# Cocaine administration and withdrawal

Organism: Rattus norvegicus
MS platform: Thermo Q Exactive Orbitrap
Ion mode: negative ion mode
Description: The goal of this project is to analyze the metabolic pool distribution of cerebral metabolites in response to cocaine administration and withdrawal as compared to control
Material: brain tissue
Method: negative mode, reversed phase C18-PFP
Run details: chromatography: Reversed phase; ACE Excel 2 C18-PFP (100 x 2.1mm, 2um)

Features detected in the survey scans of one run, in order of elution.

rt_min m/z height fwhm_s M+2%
0.61 263.1 6.1e3 3 -
0.61 777.2 5.7e3 2 -
0.61 733.8 5.6e3 2 -
0.62 656.9 5.4e4 2 -
0.62 793.9 5.4e4 1 -
0.62 745.0 4.7e4 2 -
0.62 971.0 4.4e4 2 -
0.62 604.0 3.7e4 2 -
0.62 463.2 3.6e4 2 -
0.62 581.8 3.6e4 2 -
0.62 793.1 3.4e4 2 -
0.62 246.1 3.2e4 2 -
0.62 610.7 3.2e4 2 -
0.62 241.1 3.1e4 2 -
0.62 160.1 3.0e4 2 -
0.62 933.8 2.7e4 1 -
0.62 193.1 2.4e4 2 -
0.62 842.0 2.2e4 2 -
0.62 111.2 2.2e4 2 -
0.62 624.0 2.1e4 2 -
0.62 895.9 2.0e4 2 -
0.62 754.7 1.9e4 4 -
0.62 787.0 1.8e4 2 -
0.62 942.9 1.7e4 2 -
0.62 260.1 1.7e4 6 -
0.62 148.1 1.6e4 4 -
0.62 751.8 1.4e4 2 -
0.62 981.9 1.3e4 4 -
0.62 127.1 1.2e4 2 -
0.62 832.1 8.6e3 2 -
0.62 681.7 8.4e3 2 -
0.62 954.2 6.9e3 2 -
0.62 851.9 6.4e3 3 -
0.62 826.5 6.1e3 2 -
0.63 646.9 4.8e4 3 -
0.63 154.1 4.4e4 2 -
0.63 542.0 4.3e4 3 -
0.63 547.9 4.3e4 2 -
0.63 659.0 4.1e4 3 -
0.63 505.9 3.8e4 3 -
0.63 302.1 3.7e4 4 -
0.63 515.8 3.6e4 2 -
0.63 666.9 3.1e4 4 -
0.63 730.9 3.0e4 1 -
0.63 228.2 2.8e4 2 -
0.63 478.0 2.6e4 2 -
0.63 724.9 2.5e4 3 -
0.63 484.0 2.1e4 2 -
0.63 176.0 2.1e4 2 -
0.63 836.9 1.8e4 2 -
0.63 656.1 1.7e4 3 -
0.63 295.1 1.5e4 6 -
0.63 254.1 1.5e4 2 -
0.63 798.9 1.2e4 3 -
0.63 337.1 2.7e4 3 -
0.63 747.9 2.7e4 1 -
0.63 645.0 1.5e4 2 -
0.63 440.3 1.5e4 2 -
0.63 436.9 1.3e4 2 -
0.63 190.1 1.0e4 2 -
0.64 309.1 3.5e4 2 -
0.64 293.2 2.3e4 1 -
0.64 527.9 2.1e4 4 -
0.64 204.1 1.3e4 3 -
0.65 302.8 5.0e4 2 -
0.65 271.1 3.9e4 3 -
0.65 320.0 3.4e4 4 -
0.65 350.1 3.3e4 5 -
0.65 314.1 2.9e4 3 -
0.65 365.9 2.9e4 1 -
0.65 449.1 2.7e4 3 -
0.65 182.1 2.7e4 4 -
0.65 412.9 2.5e4 4 -
0.65 491.9 2.4e4 4 -
0.65 266.0 2.1e4 3 -
0.65 725.8 1.7e4 4 -
0.65 484.9 1.1e4 6 -
0.65 533.9 1.1e4 5 -
0.65 361.0 5.5e4 3 -
0.65 183.0 4.7e4 4 -
0.65 419.8 4.3e4 2 -
0.65 383.0 4.1e4 2 -
0.65 902.9 3.6e4 2 -
0.65 313.1 3.6e4 2 -
0.65 330.0 3.4e4 2 -
0.65 456.7 3.3e4 3 -
0.65 925.8 3.2e4 4 -
0.65 705.0 3.2e4 1 -
0.65 451.9 3.2e4 3 -
0.65 453.9 3.1e4 2 -
0.65 429.7 3.0e4 3 -
0.65 272.1 3.0e4 2 -
0.65 289.0 2.7e4 2 -
0.65 651.0 2.7e4 2 -
0.65 618.8 2.6e4 5 -
0.65 525.9 2.5e4 3 -
0.65 800.8 2.4e4 3 -
0.65 687.9 2.3e4 2 -
0.65 650.2 2.3e4 2 -
0.65 247.1 2.3e4 4 -
0.65 859.9 2.2e4 5 -
0.65 755.9 2.2e4 4 -
0.65 595.9 2.2e4 3 -
0.65 679.0 1.9e4 4 -
0.65 445.1 1.9e4 3 -
0.65 770.9 1.9e4 3 -
0.65 619.9 1.8e4 5 -
0.65 640.9 1.8e4 4 -
0.65 738.8 1.8e4 2 -
0.65 483.4 1.8e4 2 -
0.65 849.8 1.8e4 4 -
0.65 769.9 1.8e4 4 -
0.65 846.0 1.7e4 4 -
0.65 407.9 1.7e4 3 -
0.65 654.8 1.6e4 3 -
0.65 588.9 1.6e4 3 -
0.65 785.4 1.6e4 5 -
0.65 500.0 1.3e4 5 -
0.66 251.0 5.5e4 3 -
0.66 311.1 5.3e4 2 -
0.66 224.1 4.8e4 5 -
0.66 488.8 4.6e4 2 -
0.66 382.1 4.5e4 3 -
0.66 283.0 4.4e4 3 -
0.66 291.1 4.3e4 2 -
0.66 344.8 4.1e4 2 -
0.66 813.9 3.9e4 3 -
0.66 688.9 3.7e4 3 -
0.66 657.9 3.7e4 3 -
0.66 792.3 3.6e4 4 -
0.66 420.1 3.6e4 3 -
0.66 679.9 3.6e4 1 -
0.66 458.0 3.5e4 3 -
0.66 804.0 3.4e4 2 -
0.66 526.9 3.4e4 4 -
0.66 644.2 3.3e4 4 -
0.66 785.8 3.3e4 2 -
0.66 351.9 3.3e4 3 -
0.66 980.8 3.3e4 4 -
0.66 510.9 3.2e4 2 -
0.66 551.0 3.2e4 2 -
0.66 876.1 3.0e4 3 -
0.66 822.8 3.0e4 2 -
0.66 673.9 3.0e4 4 -
0.66 520.0 2.9e4 5 -
0.66 965.8 2.9e4 4 -
0.66 664.8 2.8e4 3 -
0.66 891.3 2.8e4 5 -
0.66 914.3 2.7e4 2 -
0.66 944.6 2.7e4 2 -
0.66 904.8 2.6e4 2 -
0.66 583.9 2.6e4 4 -
0.66 632.0 2.6e4 4 -
0.66 771.5 2.6e4 5 -
0.66 743.9 2.6e4 3 -
0.66 861.7 2.6e4 2 -
0.66 535.8 2.5e4 2 -
0.66 681.9 2.5e4 5 -
0.66 648.9 2.5e4 4 -
0.66 698.8 2.5e4 3 -
0.66 590.0 2.5e4 4 -
0.66 840.3 2.5e4 2 -
0.66 642.9 2.5e4 3 -
0.66 867.0 2.4e4 2 -
0.66 617.0 2.4e4 4 -
0.66 762.2 2.4e4 3 -
0.66 626.8 2.4e4 4 -
0.66 523.9 2.4e4 3 -
0.66 641.9 2.3e4 4 -
0.66 713.0 2.3e4 2 -
0.66 672.8 2.3e4 2 -
0.66 747.6 2.3e4 3 -
0.66 824.9 2.3e4 2 -
0.66 863.4 2.3e4 2 -
0.66 466.9 2.3e4 2 -
0.66 941.4 2.2e4 3 -
0.66 601.0 2.2e4 3 -
0.66 413.9 2.2e4 2 -
0.66 500.9 2.2e4 3 -
0.66 894.1 2.2e4 4 -
0.66 635.9 2.1e4 4 -
0.66 776.8 2.1e4 3 -
0.66 949.9 2.1e4 4 -
0.66 899.1 2.1e4 4 -
0.66 817.2 2.1e4 2 -
0.66 273.1 2.1e4 5 -
0.66 812.7 2.1e4 2 -
0.66 802.7 2.1e4 2 -
0.66 712.0 2.0e4 4 -
0.66 596.8 2.0e4 2 -
0.66 780.9 2.0e4 3 -
0.66 647.9 1.9e4 6 -
0.66 575.8 1.9e4 2 -
0.66 788.9 1.9e4 4 -
0.66 741.0 1.9e4 3 -
0.66 465.9 1.9e4 3 -
0.66 556.1 1.9e4 4 -
0.66 631.0 1.8e4 4 -
0.66 491.2 1.8e4 2 -
0.66 579.9 1.7e4 4 -
0.66 552.9 1.7e4 4 -
0.66 677.9 1.7e4 2 -
0.66 550.0 1.6e4 8 -
0.66 790.8 1.6e4 3 -
0.66 958.0 1.6e4 5 -
0.66 707.1 1.6e4 3 -
0.66 729.6 1.5e4 3 -
0.66 474.1 1.5e4 3 -
0.66 668.8 1.5e4 3 -
0.66 517.0 1.5e4 3 -
0.66 561.5 1.5e4 3 -
0.66 885.1 1.4e4 5 -
0.66 253.0 1.4e4 5 -
0.66 971.5 1.3e4 4 -
0.66 560.2 1.2e4 4 -
0.66 616.0 1.2e4 5 -
0.67 398.1 4.6e4 4 -
0.67 252.1 4.3e4 3 -
0.67 855.6 3.6e4 2 -
0.67 669.8 3.5e4 1 -
0.67 962.9 3.4e4 3 -
0.67 284.1 3.3e4 2 -
0.67 393.2 3.2e4 4 -
0.67 416.9 3.1e4 3 -
0.67 416.0 3.1e4 3 -
0.67 377.1 2.9e4 3 -
0.67 950.6 2.8e4 2 -
0.67 473.1 2.7e4 3 -
0.67 223.1 2.7e4 3 -
0.67 828.9 2.6e4 3 -
0.67 717.9 2.6e4 3 -
0.67 721.6 2.6e4 2 -
0.67 989.7 2.5e4 2 -
0.67 587.8 2.5e4 3 -
0.67 288.1 2.5e4 3 -
0.67 743.0 2.4e4 2 -
0.67 942.3 2.4e4 6 -
0.67 391.9 2.4e4 5 -
0.67 455.9 2.3e4 4 -
0.67 896.3 2.3e4 2 -
0.67 778.9 2.3e4 3 -
0.67 694.7 2.3e4 6 -
0.67 560.9 2.3e4 5 -
0.67 407.0 2.3e4 4 -
0.67 557.8 2.3e4 5 -
0.67 438.9 2.2e4 4 -
0.67 910.3 2.1e4 5 -
0.67 723.8 2.1e4 4 -
0.67 930.9 2.1e4 5 -
0.67 426.0 2.1e4 6 -
0.67 746.9 2.1e4 3 -
0.67 946.3 2.0e4 3 -
0.67 539.9 2.0e4 4 -
0.67 433.0 2.0e4 5 -
0.67 438.1 2.0e4 4 -
0.67 598.9 2.0e4 2 -
0.67 974.8 2.0e4 2 -
0.67 533.1 2.0e4 3 -
0.67 290.1 2.0e4 4 -
0.67 962.0 1.9e4 3 -
0.67 735.7 1.9e4 4 -
0.67 384.1 1.8e4 2 -
0.67 805.9 1.8e4 5 -
0.67 460.9 1.8e4 4 -
0.67 459.9 1.8e4 3 -
0.67 733.1 1.7e4 4 -
0.67 512.9 1.7e4 5 -
0.67 538.7 1.7e4 4 -
0.67 734.7 1.7e4 3 -
0.67 447.1 1.7e4 3 -
0.67 537.8 1.7e4 4 -
0.67 864.0 1.6e4 5 -
0.67 409.0 1.6e4 5 -
0.67 485.8 1.6e4 4 -
0.67 200.2 1.6e4 2 -
0.67 953.4 1.5e4 5 -
0.67 992.9 1.5e4 3 -
0.67 581.1 1.5e4 3 -
0.67 573.9 1.5e4 4 -
0.67 763.6 1.4e4 3 -
0.67 775.9 1.4e4 4 -
0.67 872.3 1.4e4 4 -
0.67 158.2 1.3e4 6 -
0.67 690.9 1.2e4 5 -
0.67 639.7 1.2e4 4 -
0.67 441.9 5.1e4 3 -
0.67 402.0 4.4e4 2 -
0.67 395.1 4.1e4 3 -
0.67 443.0 3.9e4 3 -
0.67 269.0 3.7e4 3 -
0.67 362.9 3.6e4 3 -
0.67 270.0 3.4e4 3 -
0.67 431.9 3.4e4 3 -
0.67 961.3 3.3e4 2 -
0.67 505.1 3.3e4 3 -
0.67 852.2 3.2e4 2 -
0.67 400.0 3.1e4 3 -
0.67 990.7 3.1e4 2 -
0.67 936.8 3.0e4 2 -
0.67 831.8 3.0e4 2 -
0.67 868.9 3.0e4 2 -
0.67 941.8 2.9e4 3 -
0.67 934.9 2.8e4 4 -
0.67 396.3 2.6e4 3 -
0.67 753.3 2.4e4 2 -
0.67 349.0 2.4e4 3 -
0.67 504.0 2.3e4 4 -
0.67 662.8 2.3e4 4 -
0.67 671.2 2.2e4 4 -
0.67 795.1 2.2e4 4 -
0.67 846.7 2.1e4 3 -
0.67 576.5 2.1e4 4 -
0.67 684.5 1.9e4 3 -
0.67 585.9 1.9e4 2 -
0.67 760.9 1.9e4 2 -
0.67 153.0 1.9e4 3 -
0.67 933.6 1.8e4 3 -
0.67 612.8 1.8e4 3 -
0.67 542.8 1.7e4 4 -
0.67 821.9 1.6e4 5 -
0.67 765.8 1.6e4 4 -
0.67 749.4 1.6e4 3 -
0.67 450.2 1.6e4 4 -
0.67 731.9 1.5e4 3 -
0.67 362.0 1.5e4 4 -
0.67 276.1 1.5e4 4 -
0.67 474.8 1.4e4 3 -
0.67 464.7 1.4e4 2 -
0.67 570.9 1.4e4 5 -
0.67 784.9 1.4e4 4 -
0.68 93.0 5.4e4 2 -
0.68 123.1 5.1e4 2 -
0.68 105.1 4.8e4 3 -
0.68 92.0 4.7e4 2 -
0.68 231.1 4.1e4 4 -
0.68 419.0 3.6e4 3 -
0.68 854.2 3.4e4 4 -
0.68 985.7 3.4e4 3 -
0.68 116.1 3.4e4 2 -
0.68 285.0 3.3e4 3 -
0.68 838.3 3.3e4 4 -
0.68 411.1 3.0e4 2 -
0.68 988.3 2.7e4 3 -
0.68 736.6 2.7e4 3 -
0.68 878.3 2.5e4 5 -
0.68 888.7 2.4e4 7 -
0.68 406.0 2.2e4 3 -
0.68 757.6 2.1e4 2 -
0.68 726.9 2.0e4 4 -
0.68 521.0 2.0e4 5 -
0.68 277.0 1.9e4 2 -
0.68 914.9 1.9e4 2 -
0.68 461.9 1.9e4 4 -
0.68 572.9 1.9e4 3 -
0.68 412.0 1.5e4 4 -
0.68 177.1 1.3e4 2 -
0.69 331.0 5.2e4 3 -
0.69 218.9 4.8e4 2 -
0.69 268.0 4.7e4 3 -
0.69 337.0 4.3e4 5 -
0.69 130.0 4.2e4 3 -
0.69 149.1 3.9e4 2 -
0.69 321.0 3.5e4 3 -
0.69 201.0 3.3e4 5 -
0.69 310.1 3.0e4 4 -
0.69 621.9 2.8e4 3 -
0.69 605.7 2.7e4 2 -
0.69 144.0 2.5e4 2 -
0.69 874.0 2.5e4 4 -
0.69 614.9 2.2e4 4 -
0.69 203.0 2.1e4 4 -
0.69 579.0 2.1e4 5 -
0.69 634.6 2.0e4 4 -
0.69 317.2 1.9e4 5 -
0.69 417.9 1.9e4 3 -
0.69 202.0 1.9e4 4 -
0.69 239.1 1.7e4 2 -
0.69 536.9 1.7e4 4 -
0.69 628.8 1.7e4 3 -
0.69 216.2 1.6e4 5 -
0.69 307.2 4.0e4 6 -
0.69 371.0 3.1e4 5 -
0.69 171.1 2.8e4 2 -
0.69 175.1 2.5e4 1 -
0.69 274.1 2.5e4 4 -
0.69 151.1 2.4e4 2 -
0.69 103.0 2.2e4 2 -
0.69 558.9 2.2e4 2 -
0.69 316.2 1.9e4 2 -
0.69 339.0 1.9e4 6 -
0.69 156.1 1.7e4 2 -
0.69 568.2 1.5e4 2 -
0.69 378.1 1.4e4 2 -
0.69 624.0 1.4e4 2 -
0.69 554.9 1.3e4 2 -
0.69 242.1 1.3e4 2 -
0.69 700.8 1.2e4 2 -
0.69 248.0 1.0e4 1 -
0.69 122.2 9.9e3 2 -
0.70 354.1 4.5e4 2 -
